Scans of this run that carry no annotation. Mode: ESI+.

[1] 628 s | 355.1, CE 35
163.7 100% | 162.6 84%

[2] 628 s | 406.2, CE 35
405.8 10% | 387.9 2% | 370.7 1% | 276.8 1% | 258.9 2% | 208.8 100% | 130.7 1%

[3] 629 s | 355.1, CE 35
162.7 100%

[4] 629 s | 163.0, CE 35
162.7 100% | 115.0 1%

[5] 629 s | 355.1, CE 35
163.6 100% | 162.7 80%

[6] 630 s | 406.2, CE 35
405.8 12% | 388.0 4% | 276.8 2% | 258.8 3% | 226.6 1% | 208.8 100% | 130.7 1%

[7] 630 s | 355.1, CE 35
162.7 100%

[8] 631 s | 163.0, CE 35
162.6 100%

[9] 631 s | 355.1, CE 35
163.7 100% | 162.7 85%

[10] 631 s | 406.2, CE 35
405.8 16% | 388.2 5% | 276.7 2% | 258.8 4% | 226.5 1% | 208.7 100% | 130.8 1%

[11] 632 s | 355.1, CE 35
162.7 100%

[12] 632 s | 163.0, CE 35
162.7 100% | 154.8 1% | 114.9 1% | 98.9 1%

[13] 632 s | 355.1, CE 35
163.7 100% | 162.6 87%

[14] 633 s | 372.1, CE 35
371.7 17% | 354.6 100% | 354.0 10% | 326.9 1% | 259.7 1% | 258.6 1%

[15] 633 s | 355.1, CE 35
162.6 100%

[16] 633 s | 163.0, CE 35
162.7 100% | 160.9 1%

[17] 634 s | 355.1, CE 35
337.8 1% | 163.7 100% | 162.7 92%

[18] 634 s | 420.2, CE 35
402.6 22% | 401.8 7% | 384.8 5% | 294.6 100% | 287.9 3% | 276.5 4% | 270.5 27% | 258.8 11% | 258.2 2% | 252.7 6% | 240.6 5% | 216.7 2% | 204.8 6% | 132.7 2%

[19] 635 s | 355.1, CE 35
162.7 100%

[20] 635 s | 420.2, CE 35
402.5 23% | 401.8 5% | 384.7 6% | 366.4 3% | 294.6 100% | 287.9 3% | 276.6 4% | 270.6 26% | 258.6 15% | 252.7 4% | 240.7 6% | 222.6 2% | 204.8 5% | 186.7 2%

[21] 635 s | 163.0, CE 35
162.7 100% | 153.9 1%

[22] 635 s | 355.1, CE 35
163.7 100% | 162.6 83%

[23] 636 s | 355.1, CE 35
162.6 100%

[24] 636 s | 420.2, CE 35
402.5 24% | 401.8 5% | 384.8 4% | 366.3 3% | 294.6 100% | 287.9 3% | 276.6 4% | 270.5 28% | 258.8 11% | 258.1 2% | 252.7 5% | 240.7 6% | 216.7 3% | 204.7 5%

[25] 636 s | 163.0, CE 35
162.8 100%

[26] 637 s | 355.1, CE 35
163.7 100% | 162.7 89%

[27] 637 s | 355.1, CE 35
162.6 100%

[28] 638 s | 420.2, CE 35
402.5 27% | 401.6 3% | 384.6 5% | 366.6 3% | 294.7 100% | 287.8 2% | 276.8 3% | 270.5 28% | 258.6 14% | 252.6 6% | 240.7 6% | 222.5 3% | 204.8 6% | 186.7 2%

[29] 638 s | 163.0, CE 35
162.7 100% | 154.9 1% | 126.9 1%

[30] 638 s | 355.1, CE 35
337.8 1% | 163.7 100% | 162.6 78%

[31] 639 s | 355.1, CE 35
162.6 100%

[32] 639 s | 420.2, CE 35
402.4 26% | 401.6 4% | 384.7 5% | 294.7 100% | 287.8 3% | 276.6 5% | 270.6 27% | 258.7 15% | 252.7 5% | 240.6 10% | 222.7 2% | 216.6 3% | 204.8 6% | 144.7 2%

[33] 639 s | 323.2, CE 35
322.8 100%

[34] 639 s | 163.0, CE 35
162.7 100% | 119.1 1%

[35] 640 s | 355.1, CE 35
162.7 100%

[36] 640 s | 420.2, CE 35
419.8 100% | 402.6 16% | 401.8 2% | 384.6 3% | 366.2 2% | 294.5 59% | 287.8 2% | 276.7 2% | 270.7 13% | 270.0 3% | 258.6 8% | 252.6 3% | 240.6 7% | 204.8 3%

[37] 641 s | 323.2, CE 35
322.8 100%

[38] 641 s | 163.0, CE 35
155.0 100% | 135.0 28% | 130.9 21%

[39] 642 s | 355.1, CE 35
162.6 100%

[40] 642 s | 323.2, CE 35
322.8 100%

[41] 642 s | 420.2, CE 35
402.5 33% | 401.6 3% | 384.8 6% | 294.6 100% | 287.8 3% | 276.8 4% | 270.6 30% | 258.6 15% | 252.6 7% | 240.7 24% | 222.7 3% | 204.7 6% | 186.8 3% | 144.7 4%

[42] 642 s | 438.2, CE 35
275.8 100%

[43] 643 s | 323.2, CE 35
322.8 100%

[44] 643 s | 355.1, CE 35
162.7 100%

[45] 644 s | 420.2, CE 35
402.4 29% | 384.7 6% | 294.6 100% | 287.9 4% | 276.8 4% | 270.6 24% | 270.0 3% | 258.7 12% | 258.0 4% | 252.6 5% | 240.8 48% | 222.6 5% | 204.7 6% | 144.8 2%

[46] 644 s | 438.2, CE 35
275.8 100%

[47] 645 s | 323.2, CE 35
322.8 100%

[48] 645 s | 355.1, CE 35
162.7 100%

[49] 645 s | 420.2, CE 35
402.5 33% | 401.3 5% | 384.7 8% | 366.7 2% | 294.6 93% | 287.7 3% | 276.8 2% | 270.6 30% | 258.7 10% | 258.0 3% | 252.4 4% | 240.7 100% | 222.5 7% | 204.8 5%

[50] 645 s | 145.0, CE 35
144.7 100%

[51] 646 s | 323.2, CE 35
322.8 100%

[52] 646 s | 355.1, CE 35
336.8 1% | 162.6 100%

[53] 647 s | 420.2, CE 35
402.4 19% | 401.3 2% | 384.8 5% | 384.2 1% | 294.7 45% | 287.7 2% | 270.7 10% | 270.0 2% | 258.7 5% | 257.9 4% | 252.5 3% | 240.7 100% | 222.6 6% | 204.8 3%

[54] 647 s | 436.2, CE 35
418.2 11% | 417.3 2% | 390.8 3% | 311.8 2% | 294.6 100% | 286.5 3% | 273.8 2% | 268.8 5% | 258.8 7% | 258.1 2% | 256.5 5% | 240.5 3% | 238.7 8% | 220.8 3%

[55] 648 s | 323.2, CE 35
322.8 100%

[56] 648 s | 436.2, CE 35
418.3 12% | 417.5 2% | 390.7 3% | 382.5 1% | 311.8 2% | 294.6 100% | 286.5 3% | 268.7 5% | 258.7 7% | 256.6 5% | 255.8 1% | 240.7 2% | 238.7 7% | 220.8 2%

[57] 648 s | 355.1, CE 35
336.8 2% | 162.7 100%

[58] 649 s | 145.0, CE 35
144.7 100%

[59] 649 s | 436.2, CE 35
418.2 12% | 390.7 4% | 382.7 1% | 311.9 2% | 294.6 100% | 286.7 3% | 286.0 2% | 273.9 2% | 268.7 6% | 258.6 9% | 256.5 5% | 240.5 3% | 238.7 7% | 220.8 2%

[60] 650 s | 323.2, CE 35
322.7 100%

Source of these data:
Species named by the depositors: Solanum lycopersicum
Acquired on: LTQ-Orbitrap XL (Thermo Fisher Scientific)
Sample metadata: dev stage: stage 3 fruit; cultivar: Micro-Tom; organism: Solanum lycopersicum; ecotype: Micro-Tom; tissue: fruit
Title: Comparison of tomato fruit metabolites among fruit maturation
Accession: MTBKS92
